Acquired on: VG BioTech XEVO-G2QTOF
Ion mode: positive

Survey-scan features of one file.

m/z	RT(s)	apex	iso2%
159.966	4	5.1e2	-
117.934	6	3.5e2	-
184.987	6	3.1e2	-
113.961	6	4.2e2	-
159.968	6	3.6e2	-
163.940	8	3.6e2	-
128.952	8	5.3e2	-
113.964	8	4.1e2	-
182.987	9	4.6e2	-
143.958	9	3.9e2	-
163.942	10	3.4e2	-
186.959	10	6.9e2	-
163.939	10	4.1e2	-
186.956	10	8.8e2	-
159.966	11	4.1e2	-
113.964	11	5.2e2	-
163.942	13	4.2e2	-
182.987	13	4.2e2	-
159.967	14	3.7e2	-
118.943	15	3.8e2	-
186.953	15	7.5e2	-
182.984	16	4.1e2	-
163.937	16	3.5e2	-
139.963	16	3.1e2	-
113.966	16	4.3e2	-
186.960	17	4.5e2	-
182.987	17	4.5e2	-
118.942	18	4.1e2	-
117.934	18	4.0e2	-
145.929	18	3.5e2	-
186.957	20	7.5e2	-
117.934	20	3.6e2	-
182.985	20	5.0e2	-
107.952	20	3.3e2	-
163.940	21	3.9e2	-
159.966	22	3.3e2	-
186.958	22	7.2e2	-
117.933	22	3.4e2	-
118.942	23	4.0e2	-
182.985	23	3.8e2	-
186.954	24	6.5e2	-
163.938	25	3.8e2	-
143.959	25	3.5e2	-
118.942	26	4.3e2	-
117.933	26	4.0e2	-
128.949	26	5.0e2	-
186.957	26	8.2e2	-
135.942	26	5.6e2	-
182.986	26	3.7e2	-
145.928	27	3.4e2	-
182.989	27	3.2e2	-
118.939	28	4.9e2	-
107.950	28	3.3e2	-
163.941	28	4.6e2	-
184.985	29	3.1e2	-
159.966	30	4.0e2	-
143.958	31	3.7e2	-
118.944	31	4.0e2	-
186.956	32	7.2e2	-
128.950	32	8.0e2	-
186.959	32	4.9e2	-
118.942	34	4.0e2	-
186.952	34	6.6e2	-
163.937	34	3.4e2	-
186.951	35	3.5e2	-
163.939	36	4.1e2	-
159.964	36	3.3e2	-
113.960	36	4.3e2	-
159.969	36	3.4e2	-
96.960	36	3.9e2	-
118.945	37	4.0e2	-
182.985	37	3.4e2	-
113.963	37	3.9e2	-
186.956	38	8.2e2	-
145.929	38	3.8e2	-
113.964	39	4.1e2	-
186.954	40	7.4e2	-
143.959	40	3.2e2	-
113.966	40	4.2e2	-
118.942	40	3.1e2	-
117.934	40	4.1e2	-
153.029	42	5.3e2	-
183.966	43	4.4e2	-
68.981	43	6.2e2	-
270.943	43	6.8e2	-
106.005	43	3.1e2	-
232.920	43	3.9e2	-
413.871	43	4.5e2	-
227.990	43	3.1e2	-
411.932	43	5.4e2	-
639.865	43	3.3e2	-
527.907	43	4.3e2	-
288.953	43	4.1e2	-
297.944	43	3.2e2	-
286.959	44	8.7e2	-
115.988	44	8.4e2	-
255.940	44	3.3e2	-
228.964	44	3.0e2	-
88.990	44	8.1e2	-
66.019	44	7.0e2	-
82.014	44	6.6e2	-
450.901	44	4.4e2	-
496.912	44	4.9e2	-
452.912	44	4.8e2	-
316.950	44	3.6e2	-
94.045	44	8.6e2	-
298.940	44	4.7e2	-
296.943	44	8.5e2	-
220.983	44	7.3e2	-
227.983	44	5.2e2	-
158.014	44	4.3e2	-
73.531	44	8.2e2	-
526.908	44	6.5e2	-
314.953	44	6.4e2	-
157.015	44	5.2e2	-
149.951	44	4.6e2	-
287.960	44	3.9e2	-
288.962	44	3.4e2	-
470.916	44	3.1e2	-
498.912	44	5.6e2	-
413.924	44	5.0e2	-
231.920	44	4.6e2	-
158.010	44	4.3e2	-
497.911	44	4.1e2	-
414.917	44	3.2e2	-
87.994	44	7.7e2	-
82.537	44	7.2e2	-
271.947	44	6.0e2	-
228.969	44	5.2e2	-
243.999	44	4.6e2	-
452.898	44	4.5e2	-
610.904	44	4.4e2	-
100.025	44	3.5e2	-
754.863	44	3.0e2	-
450.907	45	6.2e2	-
314.957	45	6.2e2	-
498.903	45	5.5e2	-
134.000	45	8.3e2	-
526.900	45	6.7e2	-
356.930	45	3.4e2	-
583.884	45	3.3e2	-
610.885	45	3.3e2	-
227.987	45	6.4e2	-
204.970	45	5.8e2	-
386.919	45	4.1e2	-
243.001	45	3.6e2	-
316.954	45	3.6e2	-
451.904	45	3.6e2	-
263.933	45	5.0e2	-
107.001	45	4.9e2	-
525.897	45	4.7e2	-
219.984	45	6.7e2	-
240.919	45	5.4e2	-
496.904	45	3.7e2	-
524.913	45	6.3e2	-
106.004	45	4.1e2	-
613.893	45	3.2e2	-
113.010	45	4.1e2	-
642.887	45	8.1e2	-
413.874	45	5.8e2	-
204.968	45	4.6e2	-
255.941	45	3.5e2	-
610.895	45	3.4e2	-
158.963	45	3.2e2	-
386.932	45	5.0e2	-
265.017	45	4.7e2	-
265.937	45	3.5e2	-
267.930	45	3.4e2	-
160.995	45	3.1e2	-
450.902	46	3.4e2	-
314.958	46	3.6e2	-
638.883	46	5.8e2	-
149.951	46	4.5e2	-
263.937	46	4.4e2	-
298.943	46	3.2e2	-
133.996	46	6.2e2	-
149.953	46	5.8e2	-
151.948	46	3.3e2	-
140.963	46	3.0e2	-
296.940	46	4.1e2	-
146.165	47	8.7e2	-
94.047	47	3.6e2	-
520.810	47	8.0e2	-
406.828	47	8.2e2	-
572.750	47	6.1e2	86
740.667	47	3.5e2	-
742.676	48	4.2e2	-
910.591	48	3.1e2	-
742.686	48	5.8e2	-
824.628	48	3.7e2	-
1146.476	48	3.1e2	-
1048.491	48	7.5e2	-
1047.472	48	3.4e2	-
1217.409	48	3.3e2	-
1049.520	48	3.3e2	-
1046.489	48	7.5e2	-
1300.368	48	5.7e2	-
880.608	48	6.8e2	-
102.055	48	4.2e2	-
1130.445	48	3.1e2	-
